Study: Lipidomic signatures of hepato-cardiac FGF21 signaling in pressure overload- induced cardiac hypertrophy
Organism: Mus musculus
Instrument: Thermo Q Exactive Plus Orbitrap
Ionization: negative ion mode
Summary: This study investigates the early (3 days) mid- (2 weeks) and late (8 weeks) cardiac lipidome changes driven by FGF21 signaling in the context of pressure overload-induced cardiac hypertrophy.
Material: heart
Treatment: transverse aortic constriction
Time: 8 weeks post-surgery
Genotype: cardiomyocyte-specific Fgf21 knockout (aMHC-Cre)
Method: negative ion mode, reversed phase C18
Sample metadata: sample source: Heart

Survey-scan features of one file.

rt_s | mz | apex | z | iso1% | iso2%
1021 | 517.0311 | 6.4e4 | - | - | -
1023 | 161.8883 | 7.1e4 | - | - | -
1023 | 505.0119 | 6.7e4 | - | - | -
1024 | 218.8771 | 9.5e4 | - | - | -
1024 | 160.8408 | 6.3e4 | - | - | -
1025 | 230.9882 | 8.0e4 | - | - | -
1025 | 575.0531 | 6.6e4 | - | - | -
1029 | 212.9974 | 8.1e4 | - | - | -
1029 | 218.8773 | 8.4e4 | - | - | -
1032 | 199.8502 | 1.4e5 | - | - | -
1034 | 156.9798 | 8.3e4 | - | - | -
1036 | 641.0450 | 6.3e4 | - | - | -
1038 | 435.0276 | 6.5e4 | - | - | -
1038 | 245.0042 | 7.7e4 | - | - | -
1039 | 385.0313 | 6.6e4 | - | - | -
1041 | 839.6197 | 7.1e4 | - | - | -
1041 | 389.0060 | 7.9e4 | - | - | -
1043 | 746.6149 | 1.2e5 | - | - | -
1043 | 679.0601 | 6.3e4 | - | - | -
1043 | 549.0376 | 6.1e4 | - | - | -
1044 | 421.0122 | 6.1e4 | - | - | -
1045 | 581.5268 | 6.0e4 | - | - | -
1045 | 176.8584 | 3.0e5 | - | - | -
1045 | 158.8918 | 2.3e5 | - | - | -
1045 | 417.0173 | 8.2e4 | - | - | -
1045 | 487.0206 | 7.9e4 | - | - | -
1045 | 230.9881 | 7.1e4 | - | - | -
1046 | 218.8769 | 7.7e4 | - | - | -
1048 | 643.0411 | 8.2e4 | - | - | -
1048 | 451.0393 | 7.9e4 | - | - | -
1048 | 413.0060 | 6.1e4 | - | - | -
1050 | 746.6141 | 1.2e5 | - | - | -
1052 | 657.0569 | 6.9e4 | - | - | -
1052 | 313.1758 | 6.1e4 | - | - | -
1053 | 152.8853 | 1.0e5 | - | - | -
1053 | 218.8772 | 9.1e4 | - | - | -
1054 | 212.9972 | 6.7e4 | - | - | -
1054 | 557.0255 | 6.6e4 | - | - | -
1055 | 483.0455 | 6.8e4 | - | - | -
1059 | 505.0118 | 6.6e4 | - | - | -
1059 | 206.9879 | 6.4e4 | - | - | -
1060 | 295.0013 | 6.4e4 | - | - | -
1060 | 248.9955 | 6.3e4 | - | - | -
1061 | 158.8919 | 2.3e5 | - | - | -
1063 | 230.9879 | 6.1e4 | - | - | -
1063 | 218.8771 | 6.1e4 | - | - | -
1063 | 261.7753 | 6.0e4 | - | - | -
1064 | 212.9973 | 7.9e4 | - | - | -
1064 | 499.0405 | 6.0e4 | - | - | -
1065 | 363.0292 | 6.3e4 | - | - | -
1065 | 218.8773 | 9.2e4 | - | - | -
1066 | 843.5934 | 1.0e5 | - | - | -
1067 | 158.8918 | 2.2e5 | - | - | -
1068 | 844.5962 | 6.6e4 | - | - | -
1069 | 675.0474 | 6.8e4 | - | - | -
1069 | 245.0041 | 6.9e4 | - | - | -
1069 | 212.9972 | 6.3e4 | - | - | -
1070 | 224.9981 | 7.1e4 | - | - | -
1070 | 399.0269 | 6.7e4 | - | - | -
1070 | 557.0255 | 6.5e4 | - | - | -
1071 | 647.0532 | 6.0e4 | - | - | -
1073 | 158.8918 | 1.9e5 | - | - | -
1073 | 175.0866 | 6.0e4 | - | - | -
1075 | 212.9972 | 9.2e4 | - | - | -
1075 | 230.9876 | 7.6e4 | - | - | -
1075 | 171.0189 | 6.9e4 | - | - | -
1076 | 603.0478 | 6.6e4 | - | - | -
1076 | 250.9948 | 1.1e5 | - | - | -
1077 | 623.0542 | 6.7e4 | - | - | -
1081 | 176.8583 | 2.8e5 | - | - | -
1081 | 164.9957 | 6.1e4 | - | - | -
1082 | 447.0276 | 9.7e4 | - | - | -
1082 | 218.8773 | 7.6e4 | - | - | -
1082 | 230.9874 | 7.5e4 | - | - | -
1082 | 509.0241 | 6.3e4 | - | - | -
1082 | 367.0204 | 6.1e4 | - | - | -
1083 | 199.8501 | 1.0e5 | - | - | -
1083 | 193.8147 | 7.0e4 | - | - | -
1083 | 499.0407 | 6.3e4 | - | - | -
1084 | 176.8583 | 2.8e5 | - | - | -
1084 | 453.0184 | 6.4e4 | - | - | -
1084 | 317.0069 | 6.0e4 | - | - | -
1085 | 239.0143 | 6.1e4 | - | - | -
1086 | 397.0112 | 6.1e4 | - | - | -
1086 | 485.0247 | 6.5e4 | - | - | -
1087 | 421.0121 | 7.8e4 | - | - | -
1087 | 423.0082 | 7.5e4 | - | - | -
1087 | 335.0140 | 7.3e4 | - | - | -
1087 | 413.0059 | 6.2e4 | - | - | -
1088 | 547.0584 | 8.8e4 | - | - | -
1088 | 597.0186 | 6.3e4 | - | - | -
1088 | 158.8918 | 2.0e5 | - | - | -
1088 | 353.0047 | 7.1e4 | - | - | -
1089 | 289.0119 | 8.6e4 | - | - | -
1089 | 183.0087 | 6.7e4 | - | - | -
1090 | 332.9983 | 6.7e4 | - | - | -
1091 | 158.8918 | 2.0e5 | - | - | -
1091 | 567.0281 | 6.1e4 | - | - | -
1091 | 230.9882 | 7.6e4 | - | - | -
1091 | 693.0380 | 6.3e4 | - | - | -
